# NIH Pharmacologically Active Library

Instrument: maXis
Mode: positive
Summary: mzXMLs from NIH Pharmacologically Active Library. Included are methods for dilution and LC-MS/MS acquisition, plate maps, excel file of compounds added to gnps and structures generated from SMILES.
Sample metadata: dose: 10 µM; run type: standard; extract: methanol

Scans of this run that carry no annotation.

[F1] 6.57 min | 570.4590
above 50% of base peak: 51.9907 / 128.9506 / 156.9187 / 202.1133 / 250.2067 / 311.2984 / 312.2925 / 354.3510 / 368.3534 / 369.3999 / 383.2445 / 441.4669 / 518.8203 / 546.4022

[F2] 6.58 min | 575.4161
above 50% of base peak: 575.4092
below 5%: 161.1073 / 205.9283 / 210.0673 / 232.9694 / 268.1535 / 283.2680 / 292.1564 / 358.8535 / 384.8514 / 393.2101 / 479.3338 / 486.6822 / 573.3688

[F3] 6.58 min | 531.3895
above 50% of base peak: 531.3848
5-20%: 119.8725 / 168.0828 / 192.0802 / 294.1021 / 349.1779 / 360.9263 / 502.7152
below 5%: 111.0439 / 164.0842 / 221.9599 / 314.1823 / 428.0507 / 469.4676

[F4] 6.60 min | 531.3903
above 50% of base peak: 531.3836
below 5%: 134.9909 / 216.1103 / 226.1486 / 247.9326 / 250.1798 / 269.0245 / 296.0475 / 300.9475 / 319.0412 / 349.1653 / 375.2449 / 423.3162 / 515.3013

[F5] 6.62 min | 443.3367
above 50% of base peak: 443.3318
5-20%: 128.0572 / 147.1238 / 214.8890 / 223.0941 / 223.1774 / 247.2530 / 314.1789 / 323.2176 / 339.9417 / 362.7285 / 367.2380 / 425.3990 / 426.7834

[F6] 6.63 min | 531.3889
above 50% of base peak: 531.3886
20-50%: 95.0855 / 130.0037 / 131.0861 / 168.0106 / 192.9972 / 243.1951 / 251.1142 / 399.7955 / 495.2951 / 528.8481 / 529.3380
5-20%: 323.9301 / 374.8170

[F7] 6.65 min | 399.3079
above 50% of base peak: 399.3065
20-50%: 135.0070 / 193.9744
5-20%: 49.0359 / 100.9569 / 113.0601 / 240.9995 / 250.0426 / 280.0514 / 307.1839 / 317.2838 / 356.1403 / 384.3011 / 397.2090

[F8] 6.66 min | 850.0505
above 50% of base peak: 808.0123
20-50%: 211.0695 / 267.0108 / 301.1305 / 313.2306 / 319.7632 / 371.9403 / 430.9214 / 451.9535 / 555.5352 / 677.0148 / 739.6307 / 781.5066 / 844.0463

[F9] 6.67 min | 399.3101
above 50% of base peak: 399.3090
5-20%: 117.0672 / 123.1237 / 194.8569 / 216.1337 / 217.1091 / 239.0785 / 240.0859 / 258.1838 / 270.9900 / 286.1797 / 312.1713 / 352.6933 / 379.3815

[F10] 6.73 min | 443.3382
above 50% of base peak: 443.3360
20-50%: 134.1021 / 137.1034 / 143.8757 / 204.1586 / 225.0306 / 236.2037 / 238.1163 / 323.1103 / 323.2141 / 336.2018 / 369.1820 / 373.2582 / 385.1132

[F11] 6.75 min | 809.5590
above 50% of base peak: 809.5609
20-50%: 140.1378 / 209.1567 / 226.9466 / 264.1791 / 331.2677 / 343.2263 / 383.0885 / 399.8669 / 414.1931 / 471.3107 / 540.2596 / 632.0850 / 762.2421

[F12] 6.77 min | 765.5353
above 50% of base peak: 765.5303
5-20%: 102.0919 / 257.0815 / 292.9256 / 303.1922 / 310.0402 / 380.1530 / 392.1240 / 483.4645 / 491.2854 / 491.3428 / 532.2998 / 599.3256 / 690.9798

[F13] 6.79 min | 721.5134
above 50% of base peak: 721.5037
5-20%: 129.8835 / 156.1716 / 217.8664 / 269.1975 / 315.2981 / 347.8175 / 413.3189 / 511.2792 / 525.2775 / 550.4898 / 601.7403 / 658.2961 / 719.4776

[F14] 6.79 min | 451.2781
above 50% of base peak: 238.0662
5-20%: 98.0445 / 107.0021 / 123.1148 / 164.1556 / 183.0578 / 186.2127 / 228.9135 / 239.0692 / 240.0676 / 306.9224 / 368.3508 / 394.0144 / 407.2698

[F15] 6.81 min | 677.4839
above 50% of base peak: 677.4783
5-20%: 207.1439 / 422.1827 / 459.0856 / 527.4577 / 668.6722
below 5%: 184.8889 / 245.1015 / 297.8618 / 335.2281 / 420.2792 / 481.2440 / 494.0512 / 537.1603

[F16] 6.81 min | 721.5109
above 50% of base peak: 721.5068
5-20%: 289.1469 / 325.8098 / 331.7715 / 348.9543 / 396.2814 / 441.9898 / 467.3398 / 498.2761 / 551.3027 / 641.8198 / 679.3577 / 685.4578 / 719.6111

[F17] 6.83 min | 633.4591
above 50% of base peak: 633.4533
5-20%: 157.0184 / 375.1791 / 437.2334 / 542.1255 / 552.3076 / 571.3130
below 5%: 175.9129 / 238.2083 / 345.1907 / 406.7255 / 407.2625 / 445.3349 / 537.8522

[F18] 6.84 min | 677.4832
above 50% of base peak: 677.4764
5-20%: 247.8949 / 321.1847 / 323.1065 / 343.0677 / 363.1871 / 440.4344 / 488.5147 / 498.2759 / 504.4793 / 526.9822 / 598.1765 / 641.2247 / 649.1414

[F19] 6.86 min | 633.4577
above 50% of base peak: 633.4510
5-20%: 631.2197
below 5%: 95.0874 / 238.8692 / 278.2988 / 292.2381 / 303.8835 / 373.1926 / 437.0493 / 443.2625 / 551.1669 / 591.7684 / 629.9003 / 631.8299

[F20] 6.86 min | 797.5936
above 50% of base peak: 797.5841
20-50%: 227.1823 / 243.9436 / 249.8730 / 291.1266 / 389.2092 / 440.0670 / 628.6322 / 639.1702 / 658.1325 / 681.2729 / 717.2742 / 794.5464 / 795.5529

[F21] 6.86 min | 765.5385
above 50% of base peak: 135.9870 / 250.1688 / 257.1741 / 269.8607 / 369.1320 / 422.8739 / 423.0499 / 435.7854 / 448.1660 / 487.1916 / 567.5710 / 594.2401 / 627.7243 / 643.2220

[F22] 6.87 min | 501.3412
above 50% of base peak: 501.3430
20-50%: 111.1110 / 123.1082 / 135.1204 / 162.0763 / 199.1700 / 246.2744 / 277.1347 / 292.9053 / 370.8050 / 371.7675 / 469.4718 / 498.3781 / 499.3903

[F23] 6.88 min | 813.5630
above 50% of base peak: 813.5604
20-50%: 141.1529 / 150.9677 / 220.1225 / 252.8740 / 342.7621 / 386.2584 / 387.2369 / 429.9223 / 451.3276 / 505.7812 / 546.7372 / 559.7794 / 710.4892

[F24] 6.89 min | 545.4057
above 50% of base peak: 545.4022
5-20%: 115.0240 / 121.1025 / 123.1193 / 148.1250 / 171.0113 / 231.1201 / 269.2073 / 350.1749 / 369.4420 / 397.3796 / 499.3563 / 531.5521 / 542.4827

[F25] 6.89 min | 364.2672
above 50% of base peak: 123.0257 / 151.0566 / 179.0530
20-50%: 88.9990 / 161.1276 / 180.0631 / 253.1368 / 362.1829
5-20%: 76.9437 / 120.0535 / 123.0507 / 186.2235 / 219.8863 / 321.1171

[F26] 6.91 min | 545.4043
above 50% of base peak: 545.3990
5-20%: 337.2026 / 347.9588 / 375.7966 / 461.7593 / 517.0878 / 526.3524
below 5%: 168.1062 / 338.2267 / 339.9749 / 349.1799 / 381.4663 / 412.0011 / 428.0963

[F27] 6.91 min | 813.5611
above 50% of base peak: 813.5577
20-50%: 135.0049 / 305.1851 / 312.8717 / 357.2645 / 390.3098 / 811.5480 / 811.5637
5-20%: 141.1317 / 368.8380 / 443.2379 / 481.4062 / 665.6088 / 810.5372

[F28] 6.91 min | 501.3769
above 50% of base peak: 501.3763
5-20%: 146.9333 / 155.9803 / 165.1620 / 191.8543 / 218.7899 / 231.1202 / 242.1752 / 309.1896 / 370.2958 / 415.1906 / 421.0714 / 472.2968 / 499.3732

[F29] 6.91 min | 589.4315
above 50% of base peak: 589.4296
20-50%: 83.0829 / 481.3233
5-20%: 219.2199 / 250.9504 / 252.0614 / 289.1674 / 316.1648 / 376.3254 / 439.3287 / 454.1907 / 493.4103 / 587.4147 / 587.5643

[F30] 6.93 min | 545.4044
above 50% of base peak: 545.3987
20-50%: 76.0420
5-20%: 109.0999 / 122.0967 / 164.9318 / 175.0772 / 364.8810 / 395.4815 / 409.2625 / 433.4579 / 459.3799 / 464.2343 / 473.3006 / 510.5235

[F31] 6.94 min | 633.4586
above 50% of base peak: 633.4528
5-20%: 122.0967 / 136.0381 / 192.2486 / 228.9136 / 246.9433 / 252.8772 / 262.3128 / 387.7776 / 459.2477 / 495.4236 / 505.3248 / 587.3759 / 617.0989

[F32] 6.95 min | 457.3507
above 50% of base peak: 457.3469
5-20%: 78.0756 / 121.9340 / 147.1190 / 190.9180 / 212.0915 / 248.2053 / 250.9818 / 261.1344 / 293.0008 / 294.1432 / 299.2581 / 322.0736 / 447.2819

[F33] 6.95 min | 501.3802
above 50% of base peak: 132.9866 / 179.1429 / 220.1048 / 279.1113 / 283.2681 / 328.3402 / 333.1070 / 357.1778 / 394.2713 / 434.1917 / 438.3487 / 475.1903 / 480.4152 / 499.4942

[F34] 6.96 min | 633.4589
above 50% of base peak: 593.4692 / 631.4259
20-50%: 90.9795 / 116.1023 / 147.1214 / 171.0660 / 184.8916 / 192.9944 / 284.8178 / 354.3136 / 384.2232 / 585.2698 / 606.9511 / 631.4852

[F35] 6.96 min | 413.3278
above 50% of base peak: 413.3233
20-50%: 87.0384 / 147.1088 / 181.0526 / 373.0390 / 381.1979 / 407.2678
5-20%: 128.0549 / 149.0955 / 151.1512 / 184.8889 / 189.1593 / 376.0704 / 397.3836

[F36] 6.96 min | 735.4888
above 50% of base peak: 735.4839
20-50%: 136.9986 / 313.2976 / 368.3456 / 454.3601 / 589.4808 / 733.3493
5-20%: 184.8889 / 250.1249 / 311.3104 / 324.8119 / 397.2487 / 640.1923 / 643.4697

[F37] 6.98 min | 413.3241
above 50% of base peak: 413.3243
5-20%: 109.0730 / 119.0851 / 140.0792 / 141.1341 / 177.0925 / 282.2109 / 289.1337 / 306.0865 / 379.7658 / 398.4243 / 408.9972 / 410.4556 / 411.3633

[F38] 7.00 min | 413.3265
above 50% of base peak: 413.3203
20-50%: 105.0737
5-20%: 109.1250 / 119.0830 / 121.0961 / 140.9994 / 164.0131 / 167.1400 / 173.1314 / 184.8945 / 185.1219 / 222.1230 / 347.3319 / 410.3750

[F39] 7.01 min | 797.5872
above 50% of base peak: 795.5524
20-50%: 119.0873 / 184.8945 / 283.0541 / 388.8605 / 427.1994 / 427.7426 / 469.7573 / 479.3825 / 489.6556 / 496.2707 / 685.4517 / 794.4728 / 795.5167

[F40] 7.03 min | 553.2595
above 50% of base peak: 553.2567
20-50%: 419.1796 / 550.6274 / 551.3459 / 551.4255
5-20%: 83.0503 / 143.0819 / 158.9673 / 274.2203 / 326.2663 / 345.3278 / 362.9144 / 479.2165 / 525.8958

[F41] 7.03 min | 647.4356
above 50% of base peak: 133.0853 / 173.1182 / 184.8889 / 212.9562 / 219.1668 / 222.9070 / 321.0530 / 335.0752 / 365.2081 / 556.7370 / 562.1647 / 564.4605 / 620.4458 / 628.5778

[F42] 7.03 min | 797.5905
above 50% of base peak: 136.1148 / 155.9728 / 190.9483 / 266.1238 / 337.2354 / 358.3864 / 427.2068 / 430.7482 / 491.3831 / 533.0721 / 651.2785 / 685.4274 / 686.4510 / 795.5498

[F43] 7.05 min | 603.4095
above 50% of base peak: 603.4059
5-20%: 161.1150 / 254.0337 / 304.1810 / 313.9039 / 321.9023 / 331.1556 / 376.4565 / 456.2330 / 491.2550 / 506.5963 / 511.3333 / 594.6967 / 601.4377

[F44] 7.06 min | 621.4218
above 50% of base peak: 621.4143
20-50%: 129.9882 / 144.9616 / 149.1368 / 167.9875 / 233.1852 / 240.9193 / 250.1879 / 316.8445 / 319.7847 / 347.9438 / 364.1666 / 597.5394 / 618.8405

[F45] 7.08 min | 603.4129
above 50% of base peak: 603.4109
20-50%: 97.0637 / 133.0969 / 184.9134 / 287.0459 / 322.9424 / 343.8206 / 352.7870 / 481.3757 / 485.4453 / 503.4031 / 561.4196 / 600.3453 / 600.8477

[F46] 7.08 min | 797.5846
above 50% of base peak: 797.5859
20-50%: 136.1118 / 138.0910 / 163.1144 / 164.9830 / 288.8933 / 468.3734 / 511.2571 / 551.3311 / 573.6761 / 638.7835 / 685.4117 / 686.4235 / 796.0309

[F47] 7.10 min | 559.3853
above 50% of base peak: 107.0722 / 123.1061 / 186.2229 / 255.2026 / 300.0680 / 302.1332 / 378.2584 / 393.3040 / 394.7776 / 426.3152 / 483.2378 / 483.4040 / 522.3829 / 528.6518

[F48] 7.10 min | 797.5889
above 50% of base peak: 797.5916
20-50%: 131.1660 / 226.9546 / 269.1227 / 277.1251 / 534.4196 / 580.5756 / 621.5323 / 795.5245
5-20%: 136.1102 / 140.1451 / 333.1944 / 459.2867 / 461.3018

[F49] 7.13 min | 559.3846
above 50% of base peak: 122.0959 / 186.2184 / 559.3789
20-50%: 110.9433 / 158.9622 / 187.2243 / 213.0345 / 224.0845 / 255.1706 / 266.0296 / 343.0495 / 353.6770 / 519.3582 / 556.3941

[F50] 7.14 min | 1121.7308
above 50% of base peak: 459.2768
20-50%: 460.2795
5-20%: 685.4320 / 686.4410
below 5%: 437.2974 / 438.2965 / 461.2830 / 687.4431

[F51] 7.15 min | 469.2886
above 50% of base peak: 224.0853
20-50%: 106.0776 / 123.0266 / 186.2203 / 225.0909 / 229.2388 / 240.8388 / 446.0955
5-20%: 54.0748 / 207.0179 / 214.1689 / 233.0635 / 274.1186 / 448.2630

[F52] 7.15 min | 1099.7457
above 50% of base peak: 437.2941
20-50%: 186.2219 / 224.0874 / 438.2979
5-20%: 225.0865 / 226.9498 / 439.3030 / 448.2814 / 459.2764
below 5%: 187.2255 / 448.7789 / 449.2664 / 457.2733 / 460.2848

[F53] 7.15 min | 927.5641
above 50% of base peak: 306.0610 / 491.2684
20-50%: 437.2856 / 459.2789 / 460.2673 / 492.2679 / 527.1990 / 924.0287
5-20%: 116.1109 / 239.1169 / 307.0562 / 440.0169 / 488.8976 / 526.2444

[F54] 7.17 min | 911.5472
above 50% of base peak: 475.2547
20-50%: 476.2553
5-20%: 147.1238 / 186.2180 / 224.0792 / 256.2049 / 302.9499 / 437.3029 / 459.2741 / 471.8252 / 472.2330 / 473.3666 / 477.2462 / 578.8163

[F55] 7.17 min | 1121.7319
above 50% of base peak: 459.2771
20-50%: 460.2792
5-20%: 224.0870 / 437.2969 / 685.4341 / 686.4429
below 5%: 438.3012 / 461.2841 / 465.2532 / 465.7601 / 466.2575 / 466.7481 / 528.2081 / 929.4991

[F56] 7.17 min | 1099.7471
above 50% of base peak: 224.0868 / 437.2947
20-50%: 186.2215 / 438.2991
5-20%: 187.2225 / 226.9544 / 439.2982 / 448.7781 / 459.2790
below 5%: 158.9631 / 225.0897 / 449.2792 / 457.3012 / 460.2711

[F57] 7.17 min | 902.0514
above 50% of base peak: 460.2796 / 461.2835
20-50%: 224.0889 / 437.2965 / 459.2778 / 462.2868
5-20%: 186.2208 / 438.2961 / 464.7610 / 465.2606 / 466.2430 / 466.7536 / 527.2216 / 530.2102

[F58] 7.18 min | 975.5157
above 50% of base peak: 437.2922 / 459.2771 / 460.2784
20-50%: 198.0787 / 224.0945 / 351.0543 / 423.1705 / 438.2820 / 465.1797 / 467.1589 / 467.1898 / 537.4099 / 539.2310 / 556.2676

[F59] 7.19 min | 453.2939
above 50% of base peak: 226.0666
20-50%: 186.2215 / 240.0834
5-20%: 187.2241 / 198.0719 / 222.0702 / 227.0697 / 228.2314 / 229.2354 / 241.0862 / 250.0655 / 251.0654
below 5%: 184.2070 / 268.0756

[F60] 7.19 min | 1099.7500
above 50% of base peak: 437.2956
20-50%: 186.2211 / 224.0878 / 438.3017
5-20%: 187.2228 / 225.0879 / 439.3069 / 459.2733
below 5%: 50.0347 / 155.8858 / 184.8917 / 226.0968 / 387.7778 / 432.4394
